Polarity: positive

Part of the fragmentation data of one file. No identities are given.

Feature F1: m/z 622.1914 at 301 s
major (above 50% of base peak): 130.0502
moderate (10-50%): 55.0186

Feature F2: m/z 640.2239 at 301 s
major (above 50% of base peak): 163.0390
moderate (10-50%): 135.0441

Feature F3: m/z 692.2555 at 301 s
major (above 50% of base peak): 71.0498
moderate (10-50%): 59.0010, 188.1082

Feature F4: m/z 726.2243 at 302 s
major (above 50% of base peak): 74.8840

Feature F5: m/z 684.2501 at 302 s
major (above 50% of base peak): 68.4870

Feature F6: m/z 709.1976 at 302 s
major (above 50% of base peak): 156.5419

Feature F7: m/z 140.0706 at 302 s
major (above 50% of base peak): 68.4097

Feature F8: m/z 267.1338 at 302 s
major (above 50% of base peak): 250.1078
moderate (10-50%): 72.0812, 103.0545
minor (below 10%): 243.0173

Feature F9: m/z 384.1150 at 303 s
major (above 50% of base peak): 148.0620, 234.0628
moderate (10-50%): 85.0289

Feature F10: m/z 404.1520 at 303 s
major (above 50% of base peak): 97.0652, 162.0219, 242.0998
moderate (10-50%): 58.9954

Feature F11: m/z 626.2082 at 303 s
major (above 50% of base peak): 97.0286
moderate (10-50%): 70.0655, 145.0280

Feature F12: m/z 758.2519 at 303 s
major (above 50% of base peak): 136.0619
